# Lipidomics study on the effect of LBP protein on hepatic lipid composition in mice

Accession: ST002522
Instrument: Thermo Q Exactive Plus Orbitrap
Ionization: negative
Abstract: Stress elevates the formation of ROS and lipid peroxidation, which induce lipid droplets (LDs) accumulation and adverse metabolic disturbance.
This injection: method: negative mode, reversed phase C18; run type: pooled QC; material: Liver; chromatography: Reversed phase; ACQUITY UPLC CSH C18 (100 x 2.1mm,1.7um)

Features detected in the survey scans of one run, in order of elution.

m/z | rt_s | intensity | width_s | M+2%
316.9455 | 774 | 7.9e5 | 26 | -
700.6054 | 774 | 3.2e5 | 7 | -
677.5615 | 774 | 3.0e5 | 7 | -
618.5789 | 774 | 2.9e5 | 7 | -
958.6091 | 774 | 1.7e5 | 5 | -
1064.5512 | 774 | 1.6e5 | 5 | -
778.5603 | 774 | 1.4e5 | 7 | -
1037.6326 | 774 | 1.4e5 | 7 | -
442.8912 | 774 | 1.3e5 | 22 | -
706.5940 | 774 | 1.1e5 | 20 | -
882.5695 | 774 | 1.1e5 | 6 | -
642.5468 | 776 | 1.0e6 | 7 | 12
763.5020 | 776 | 3.0e5 | 7 | -
514.8899 | 776 | 2.5e5 | 24 | -
724.4530 | 776 | 2.5e5 | 5 | -
703.5961 | 776 | 2.3e5 | 5 | -
632.5180 | 776 | 2.1e5 | 5 | -
856.6151 | 776 | 1.8e5 | 5 | -
912.6656 | 776 | 1.6e5 | 4 | -
306.9169 | 776 | 1.4e5 | 24 | -
698.5045 | 776 | 1.4e5 | 5 | -
700.5031 | 776 | 1.4e5 | 5 | -
468.8936 | 776 | 1.1e5 | 20 | -
1007.6616 | 776 | 1.1e5 | 8 | -
825.6158 | 776 | 9.1e4 | 8 | -
939.6737 | 777 | 3.2e5 | 7 | -
782.6030 | 777 | 1.3e5 | 7 | -
1004.7207 | 778 | 6.6e5 | 7 | 22
1072.7062 | 778 | 1.9e5 | 6 | -
945.6847 | 780 | 3.8e5 | 7 | -
830.5990 | 780 | 3.4e5 | 6 | -
768.4783 | 780 | 1.5e5 | 6 | -
1013.6728 | 780 | 1.3e5 | 8 | -
493.2388 | 780 | 9.5e4 | 34 | -
1646.3418 | 781 | 5.8e5 | 7 | 53
806.6025 | 781 | 3.9e5 | 7 | 21
1714.3304 | 781 | 3.2e5 | 7 | 58
862.6594 | 781 | 3.1e5 | 10 | -
211.4240 | 781 | 2.6e5 | 7 | -
1111.6012 | 781 | 1.9e5 | 10 | -
990.5942 | 781 | 1.7e5 | 7 | -
676.5439 | 781 | 1.7e5 | 7 | -
215.0177 | 781 | 1.5e5 | 73 | -
211.6748 | 781 | 1.4e5 | 7 | -
1782.3136 | 781 | 1.3e5 | 5 | -
1179.5877 | 781 | 1.2e5 | 11 | -
344.1330 | 781 | 1.0e5 | 56 | -
903.6291 | 783 | 6.3e5 | 10 | 44
785.6463 | 783 | 5.8e5 | 8 | 14
211.4175 | 783 | 5.5e5 | 7 | -
975.6290 | 783 | 5.0e5 | 8 | 21
991.5997 | 783 | 4.6e5 | 8 | 18
927.5765 | 783 | 4.0e5 | 8 | -
1043.6159 | 783 | 4.0e5 | 8 | -
971.6171 | 783 | 3.5e5 | 8 | 37
1059.5887 | 783 | 3.5e5 | 8 | 24
211.6683 | 783 | 2.9e5 | 7 | -
929.6317 | 783 | 2.7e5 | 8 | -
997.6202 | 783 | 1.8e5 | 10 | -
959.6500 | 783 | 1.7e5 | 8 | 56
221.0228 | 783 | 1.6e5 | 55 | -
995.5621 | 783 | 1.4e5 | 11 | -
1058.5845 | 783 | 1.3e5 | 7 | -
987.5983 | 783 | 1.3e5 | 10 | -
1027.6391 | 783 | 1.2e5 | 8 | -
306.9353 | 783 | 1.2e5 | 56 | -
228.4145 | 783 | 1.0e5 | 8 | -
1065.6079 | 783 | 9.9e4 | 11 | -
361.1610 | 783 | 8.9e4 | 12 | -
1049.6319 | 784 | 9.6e5 | 11 | 20
1117.6189 | 784 | 4.1e5 | 11 | 17
256.9532 | 784 | 4.1e5 | 71 | -
1127.5735 | 784 | 2.0e5 | 10 | -
1039.6017 | 784 | 1.6e5 | 10 | 53
714.6208 | 784 | 1.6e5 | 7 | -
210.9478 | 784 | 1.3e5 | 29 | -
1195.5607 | 784 | 9.4e4 | 10 | -
1107.5896 | 784 | 9.3e4 | 11 | -
346.0156 | 784 | 8.3e4 | 5 | -
875.6809 | 784 | 8.2e4 | 8 | -
757.5785 | 785 | 2.8e5 | 7 | -
820.6393 | 785 | 2.6e5 | 7 | -
1221.8122 | 785 | 2.3e5 | 5 | 32
1185.6051 | 785 | 1.8e5 | 12 | 28
1253.5917 | 785 | 9.7e4 | 10 | -
974.6187 | 785 | 8.5e4 | 8 | -
858.6658 | 787 | 4.7e5 | 7 | -
1321.3202 | 787 | 3.9e5 | 5 | -
223.0264 | 787 | 3.5e5 | 7 | -
239.0578 | 787 | 1.9e5 | 7 | -
313.0763 | 787 | 1.7e5 | 7 | -
1314.2904 | 787 | 1.5e5 | 5 | -
748.5065 | 788 | 6.2e5 | 8 | -
667.6044 | 788 | 5.0e5 | 7 | -
656.5739 | 788 | 3.6e5 | 5 | -
229.8724 | 788 | 9.4e4 | 40 | -
657.5761 | 789 | 4.0e5 | 7 | -
896.6737 | 789 | 1.4e5 | 7 | -
368.8869 | 789 | 1.1e5 | 24 | -
783.5880 | 789 | 9.7e4 | 6 | -
